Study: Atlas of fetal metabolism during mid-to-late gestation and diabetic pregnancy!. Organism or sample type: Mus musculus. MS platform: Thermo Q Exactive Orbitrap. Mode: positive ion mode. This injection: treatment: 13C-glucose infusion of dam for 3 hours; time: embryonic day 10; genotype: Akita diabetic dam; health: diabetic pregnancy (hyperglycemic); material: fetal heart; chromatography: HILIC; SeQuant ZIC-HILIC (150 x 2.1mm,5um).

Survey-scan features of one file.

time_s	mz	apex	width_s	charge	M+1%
978	802.7085	1.5e4	24	-	-
978	661.7919	1.3e4	24	-	-
978	212.1050	1.2e4	49	-	-
978	711.7687	1.1e4	24	-	-
982	288.0072	2.2e4	56	-	-
982	277.0953	2.0e4	60	-	-
982	167.9457	1.8e4	21	-	-
982	127.9532	1.5e4	24	-	-
982	151.9718	1.5e4	27	-	-
982	160.9255	1.4e4	31	-	-
982	207.9383	1.0e4	24	-	-
985	152.9726	1.8e5	34	-	-
985	192.9653	6.4e4	44	-	-
985	89.0693	5.6e4	31	-	-
985	144.9080	5.2e4	31	-	-
985	111.9794	2.9e4	31	-	-
985	130.9521	1.7e4	21	-	-
985	170.9446	1.6e4	21	-	-
988	302.9268	2.1e4	41	-	-
988	280.9448	1.7e4	41	-	-
988	136.9988	1.3e4	17	-	-
988	600.7325	9.1e3	24	-	-
988	716.8304	9.0e3	14	-	-
992	324.9087	2.5e4	48	-	-
992	568.7859	9.5e3	17	-	-
992	502.8140	8.8e3	14	-	-
995	484.8961	7.3e3	104	-	-
999	432.2384	5.5e3	87	-	-
999	238.1803	5.4e3	271	-	-
1002	89.1081	1.0e5	213	-	-
1002	328.8814	6.5e3	25	-	-
1009	212.1764	2.9e4	47	-	-
1009	590.7801	2.7e4	21	-	-
1009	528.7796	1.2e4	18	-	-
1009	712.7174	1.1e4	18	-	-
1009	466.7793	9.7e3	18	-	-
1009	510.7433	8.3e3	21	-	-
1009	674.7610	7.5e3	14	-	-
1009	734.6996	7.5e3	14	-	-
1009	344.8553	7.4e3	25	-	-
1009	118.1208	5.6e3	101	-	-
1009	115.1236	4.5e3	104	-	-
1009	279.0937	4.1e3	40	-	-
1013	176.8758	2.8e5	21	-	-
1013	216.8682	1.1e5	21	-	-
1013	178.8739	5.6e4	21	-	-
1013	260.8581	5.3e4	21	-	-
1013	298.8139	4.4e4	21	-	-
1013	360.8143	3.0e4	21	-	-
1013	444.7968	2.5e4	21	-	-
1013	382.7968	2.4e4	18	-	-
1013	240.8869	2.3e4	25	-	-
1013	218.8663	2.2e4	21	-	-
1013	276.8321	2.1e4	18	-	-
1013	606.7542	1.8e4	18	-	-
1013	628.7357	1.5e4	18	-	-
1013	338.8066	1.4e4	18	-	-
1013	404.7785	1.3e4	18	-	-
1013	300.8121	1.3e4	18	-	-
1013	506.7975	1.3e4	18	-	-
1013	460.7710	1.2e4	15	-	-
1013	338.8324	1.2e4	18	-	-
1013	232.8423	1.2e4	18	-	-
1013	212.0582	1.2e4	29	-	-
1013	422.8151	1.1e4	18	-	-
1013	422.7786	9.8e3	22	-	-
1013	324.8309	9.8e3	18	-	-
1013	446.7952	9.6e3	21	-	-
1013	550.7610	9.4e3	18	-	-
1013	362.8122	8.8e3	15	-	-
1013	304.8633	6.3e3	22	-	-
1013	444.7721	6.3e3	18	-	-
1013	528.7422	6.2e3	18	-	-
1013	143.9272	5.5e3	14	-	-
1013	90.1115	5.1e3	93	-	-
1013	390.8021	4.7e3	14	-	-
1013	284.2952	4.1e3	22	-	-
1017	324.8570	1.8e4	36	-	-
1017	340.8316	1.7e4	29	-	-
1017	222.9175	1.6e4	71	-	-
1017	238.8915	1.5e4	29	-	-
1017	172.9198	1.2e4	25	-	-
1017	250.8439	1.1e4	18	-	-
1017	406.8037	1.1e4	32	-	-
1017	316.8158	1.0e4	18	-	-
1017	274.8589	1.0e4	18	-	-
1017	320.8373	9.2e3	18	-	-
1017	516.8444	7.3e3	18	-	-
1017	356.8060	6.9e3	18	-	-
1017	196.9385	6.7e3	36	-	-
1017	512.7683	5.9e3	21	-	-
1017	254.8652	5.6e3	14	-	-
1017	183.9198	5.6e3	14	-	-
1017	472.7745	5.2e3	18	-	-
1017	223.9123	4.8e3	14	-	-
1017	200.1649	4.5e3	327	-	-
1020	258.8848	1.9e4	29	-	-
1020	218.8921	1.7e4	22	-	-
1020	194.8775	1.7e4	29	-	-
1020	300.8419	1.7e4	32	-	-
1020	152.9206	1.2e4	29	-	-
1020	390.8293	1.1e4	43	-	-
1020	174.8964	6.5e3	14	-	-
1020	220.8902	6.2e3	21	-	-
1020	136.9989	5.9e3	14	-	-
1020	488.7479	5.4e3	14	-	-
1020	258.8529	5.1e3	18	-	-
1020	496.7939	4.8e3	32	-	-
1024	156.9458	2.4e4	74	-	-
1024	234.8704	2.3e4	29	-	-
1024	196.8787	1.0e4	21	-	-
1024	200.9358	8.7e3	40	-	-
1024	112.9319	7.4e3	36	-	-
1024	374.8543	6.4e3	54	-	-
1024	260.8828	5.7e3	14	-	-
1024	79.0145	5.3e3	54	-	-
1028	178.9034	3.3e4	43	-	-
1028	209.0694	2.9e4	72	-	-
1028	284.8678	2.2e4	40	-	-
1028	136.9467	2.2e4	51	-	-
1028	137.9807	1.9e4	47	-	-
1028	180.9045	1.5e4	43	-	-
1028	153.9582	1.3e4	47	-	-
1028	142.0269	1.3e4	58	-	-
1028	234.9234	9.4e3	29	-	-
1028	118.0617	8.4e3	40	-	-
1028	218.1034	7.5e3	43	-	-
1028	211.9576	7.2e3	40	-	-
1028	235.9574	6.4e3	36	-	-
1028	244.9254	5.5e3	29	-	-
1028	244.9087	5.3e3	18	-	-
1028	394.8457	5.3e3	18	-	-
1028	242.8789	5.2e3	22	-	-
1028	138.9443	4.9e3	22	-	-
1028	300.8944	4.7e3	14	-	-
1028	228.0072	4.6e3	29	-	-
1028	356.0159	4.4e3	22	-	-
1028	200.1287	4.2e3	116	-	-
1028	344.8841	4.1e3	14	-	-
1031	218.8961	4.7e4	44	-	-
1031	202.9185	3.6e4	40	1	14
1031	242.9109	2.3e4	40	-	-
1031	158.9224	1.4e4	36	-	-
1031	219.9300	1.3e4	47	-	-
1031	170.9707	1.0e4	25	-	-
1031	186.9483	9.6e3	25	-	-
1031	289.9344	9.4e3	312	-	-
1031	312.9005	8.8e3	51	-	-
1031	228.1964	6.8e3	223	-	-
1031	210.9634	6.8e3	22	-	-
1031	278.9125	5.9e3	22	-	-
1031	290.9185	5.6e3	62	-	-
1031	226.9048	5.5e3	47	-	-
1031	79.0298	5.4e3	54	-	-
1031	252.9204	5.0e3	15	-	-
1031	152.9241	4.6e3	29	-	-
1031	119.0860	3.8e3	40	-	-
1035	212.0119	2.4e4	93	-	-
1035	212.1304	2.3e4	78	-	-
1035	378.8744	9.1e3	246	-	-
1035	434.8689	7.3e3	80	-	-
1035	276.8866	5.2e3	58	-	-
1039	184.9618	9.8e3	344	-	-
1039	356.8902	8.0e3	54	-	-
1042	212.0623	2.7e4	75	-	-
1042	268.8938	2.7e4	141	-	-
1042	212.1082	1.5e4	29	-	-
1042	438.8404	9.9e3	166	-	-
1042	390.8781	6.2e3	257	-	-
1042	362.0237	4.4e3	51	-	-
1042	220.1782	3.7e3	69	-	-
1046	234.9182	2.6e4	73	-	-
1046	164.9305	2.5e4	134	-	-
1046	422.8647	1.2e4	267	-	-
1046	362.8982	1.2e4	229	-	-
1046	328.9105	5.3e3	116	-	-
1046	266.9152	4.4e3	65	-	-
1046	462.8583	4.2e3	36	-	-
1049	226.9369	3.0e4	163	1	13
1049	228.9513	1.2e4	337	-	-
1049	186.9124	7.3e3	87	-	-
1049	175.1194	6.2e3	162	-	-
1049	358.9190	5.5e3	36	-	-
1053	202.9222	7.1e4	343	-	-
1053	406.8881	1.1e4	267	-	-
1053	215.0768	5.7e3	301	-	-
1053	264.9340	5.5e3	152	-	-
1053	284.9203	4.4e3	76	-	-
1053	216.1602	3.8e3	98	-	-
1057	186.9445	7.1e4	340	1	14
1057	126.0530	6.7e3	228	-	-
1057	161.9991	5.5e3	294	-	-
1057	280.9119	4.6e3	204	-	-
1057	524.8583	4.4e3	97	-	-
1057	405.2002	4.0e3	94	-	-
1064	140.9718	3.6e4	337	-	-
1064	212.1752	2.1e4	26	-	-
1064	133.0976	9.1e3	158	-	-
1064	122.9703	7.0e3	336	-	-
1064	340.0415	6.1e3	162	-	-
1064	230.1751	3.8e3	94	-	-
1067	120.9728	5.7e4	343	-	-
1067	142.9484	3.6e4	267	-	-
1067	212.1364	1.1e4	122	-	-
1067	212.0748	9.7e3	112	-	-
1067	240.9193	5.6e3	322	-	-
1067	298.9223	5.2e3	319	-	-
1067	156.1387	3.9e3	36	-	-
1071	223.9547	8.0e3	319	-	-
1071	384.9059	7.6e3	326	-	-
1071	238.8991	4.4e3	80	-	-
1071	200.9512	3.9e3	173	-	-
1075	306.9287	6.8e3	329	-	-
1078	212.1273	2.1e4	25	-	-
1078	358.8900	3.9e3	40	-	-
1085	212.1315	1.6e4	32	-	-
1085	212.0536	9.4e3	133	-	-
1085	278.9285	5.8e3	311	-	-
1085	174.9475	4.2e3	51	-	-
1089	212.1095	8.3e3	152	-	-
1089	121.9735	6.8e3	336	-	-
1089	239.9328	6.3e3	315	-	-
1089	168.0693	4.2e3	29	-	-
1089	177.0551	4.0e3	180	-	-
1089	126.0779	3.9e3	29	-	-
1093	203.9562	4.1e4	340	-	-
1093	218.9491	2.4e4	333	-	-
1093	340.9162	2.2e4	340	-	-
1093	244.9339	5.5e3	280	-	-
1093	458.8868	5.0e3	176	-	-
1093	462.8833	4.5e3	97	-	-
1093	101.0716	4.2e3	40	-	-
1093	188.0923	3.8e3	51	-	-
1096	212.1784	3.3e4	29	-	-
1096	296.9264	2.8e4	343	-	-
1096	220.9257	7.0e3	294	-	-
1096	201.9733	6.7e3	326	-	-
1096	214.9399	5.2e3	322	-	-
1096	202.1076	5.1e3	336	-	-
1096	219.9895	4.7e3	144	-	-
1096	257.9331	4.3e3	69	-	-
1100	143.0399	1.4e5	361	-	-
1100	219.9833	3.9e4	333	-	-
1100	217.9505	1.0e4	326	-	-
1100	262.9386	8.5e3	337	-	-
1100	419.8934	5.6e3	325	-	-
1100	147.1132	4.9e3	166	-	-
1100	140.9594	4.4e3	169	-	-
1103	212.1285	2.4e4	68	-	-
1103	538.8405	6.0e3	305	-	-
1103	222.9215	4.9e3	130	-	-
1107	212.0914	5.3e4	40	-	-
1107	212.0143	2.8e4	43	-	-
1107	79.0035	6.1e3	271	-	-
1107	243.0000	4.2e3	94	-	-
1107	375.9037	4.0e3	36	-	-
1107	221.0745	3.8e3	51	-	-
1114	212.1749	2.8e4	25	-	-
1114	172.1699	3.8e3	292	-	-
1118	215.1578	3.8e3	32	-	-
1121	359.9224	1.0e4	325	-	-
1121	239.0143	7.5e3	329	-	-
1121	191.1110	4.0e3	40	-	-
1121	195.0654	3.7e3	32	-	-
1121	158.0493	3.7e3	87	-	-
1125	212.1318	1.7e4	25	-	-
1125	394.9686	5.3e3	305	-	-
1129	198.9623	9.1e3	329	-	-
1132	297.9605	3.2e4	349	-	-
1132	258.9290	5.9e3	318	-	-
1132	177.0862	4.3e3	194	-	-
1132	432.8880	4.2e3	179	-	-
1132	397.9072	3.7e3	58	-	-
1132	367.9114	3.7e3	65	-	-
1136	79.0144	5.5e3	86	-	-
1136	118.0514	4.0e3	197	-	-
1139	171.1735	3.8e3	29	-	-
1143	212.0600	2.2e4	36	-	-
1143	102.0136	7.3e3	347	-	-
1143	299.9568	4.7e3	312	-	-
1147	271.1437	3.0e4	50	-	-
1147	230.1753	4.1e3	18	-	-
1147	298.9596	3.9e3	47	-	-
1150	274.9444	2.3e4	342	-	-
1150	338.8949	4.0e3	32	-	-
1157	257.9679	9.0e3	349	-	-
1165	454.8699	4.0e3	118	-	-
1172	198.0014	4.1e4	329	-	-
1172	144.0433	6.5e3	351	-	-
1172	216.0669	4.1e3	176	-	-
1175	212.0914	4.2e4	33	-	-
1175	212.0116	2.1e4	22	-	-
1175	188.1761	1.5e4	82	-	-
1175	218.9846	1.0e4	325	-	-
1175	161.0505	4.6e3	308	-	-
1175	343.8952	4.3e3	238	-	-
1175	113.1079	3.8e3	18	-	-
1179	316.9915	9.1e3	342	-	-
1179	254.0639	4.7e3	225	-	-
1186	212.0550	9.5e3	43	-	-
1190	335.9074	6.9e3	318	-	-
1193	437.8994	8.1e3	322	-	-
1193	165.0708	6.1e3	333	-	-
1193	275.9570	5.3e3	315	-	-
1193	271.2271	4.1e3	147	-	-
1197	251.9937	5.6e3	304	-	-
1197	198.0170	5.0e3	265	-	-
1197	148.0971	4.8e3	361	-	-
1197	153.0913	4.3e3	209	-	-
1197	243.0000	3.9e3	102	-	-
1200	167.1070	4.2e3	99	-	-
1204	212.0787	6.2e3	158	-	-
1207	274.9598	8.4e3	336	-	-
1211	379.8994	4.6e3	243	-	-
1211	336.9529	4.6e3	32	-	-
1215	212.1368	1.2e4	190	-	-
1218	212.1759	3.5e4	45	-	-
1218	118.1208	4.4e3	60	-	-
1218	200.1285	3.9e3	141	-	-
1221	162.0709	2.4e4	358	-	-
1221	223.9805	6.8e3	315	-	-
1221	295.0094	4.5e3	239	-	-
1221	189.1232	3.9e3	49	-	-
1225	215.9740	2.0e4	329	-	-
1225	178.9691	1.5e4	322	-	-
1225	222.9466	1.0e4	329	-	-
1225	164.0920	4.5e3	164	-	-
1225	312.9005	4.1e3	28	-	-
1225	331.9446	3.8e3	149	-	-
1228	197.0173	8.8e4	332	-	-
1228	273.9604	7.2e4	335	-	-
1228	212.0621	2.9e4	77	-	-
1228	120.0241	1.9e4	358	-	-
1228	300.9235	1.5e4	335	-	-
1228	212.1394	8.8e3	17	-	-
1228	79.0145	5.7e3	91	-	-
1228	191.1109	3.7e3	63	-	-
1232	212.1298	2.8e4	66	-	-
1232	240.0482	1.7e4	326	-	-
1232	196.9673	1.7e4	333	-	-
1232	212.0524	1.2e4	70	-	-
1232	256.9840	8.0e3	334	-	-
1232	304.9869	6.8e3	271	-	-
1232	319.9298	5.5e3	308	-	-
1232	253.9670	4.5e3	236	-	-
1232	158.0492	4.3e3	35	-	-
1235	118.0061	7.2e3	297	-	-
1235	150.0764	4.3e3	142	-	-
1235	113.0715	4.2e3	66	-	-
1235	185.1176	3.7e3	136	-	-
1239	321.9131	6.5e3	315	-	-
1239	262.1440	4.1e3	215	-	-
1239	199.0146	4.1e3	272	-	-
1239	367.9118	3.8e3	87	-	-
1242	212.1772	3.4e4	118	-	-
1242	79.0407	7.4e3	210	-	-
1242	118.1208	4.1e3	73	-	-
1246	437.9254	8.6e3	292	-	-
1246	84.0816	6.3e3	362	-	-
1246	199.0760	4.1e3	38	-	-
1249	275.9412	4.9e3	254	-	-
1249	264.9339	3.9e3	59	-	-
1253	142.0059	2.3e4	336	-	-
1253	157.0288	1.5e4	338	-	-
1253	179.0108	5.0e3	322	-	-
1253	264.1596	4.0e3	63	-	-
1256	212.1274	3.0e4	38	-	-
1256	277.9578	1.5e4	331	-	-
1256	212.0576	1.4e4	35	-	-
1256	155.9905	8.1e3	311	-	-
1256	79.0297	6.2e3	77	-	-
1256	156.1387	4.0e3	105	-	-
1256	195.0655	3.7e3	42	-	-
1256	334.8736	3.7e3	17	-	-
1260	212.1043	1.8e4	420	-	-
1263	419.9156	1.1e4	286	-	-
1263	142.0521	8.2e3	325	-	-
1263	288.1961	5.0e3	336	-	-
1263	312.9004	3.9e3	80	-	-
1266	294.0255	1.8e4	334	-	-
1266	124.0416	1.2e4	350	-	-
1266	360.9027	5.1e3	305	-	-
1266	271.0907	4.8e3	214	-	-
1266	458.8863	4.2e3	45	-	-
1266	112.0763	3.8e3	28	-	-
1274	212.0648	2.1e4	24	-	-
1277	180.0032	8.8e3	308	-	-
1277	211.9576	3.8e3	28	-	-
1281	325.9609	1.1e4	297	-	-
1281	174.9474	4.8e3	228	-	-
1281	355.9467	3.8e3	176	-	-
1281	178.9567	3.7e3	73	-	-
1284	233.9680	2.3e4	320	-	-
1284	297.9486	7.3e3	261	-	-
1284	352.9209	5.0e3	294	-	-
1284	224.9416	4.3e3	318	-	-
1287	245.0202	9.8e3	289	-	-
1291	260.9435	5.9e3	265	-	-
1294	203.0070	1.2e4	325	-	-
1294	212.0727	6.4e3	108	-	-
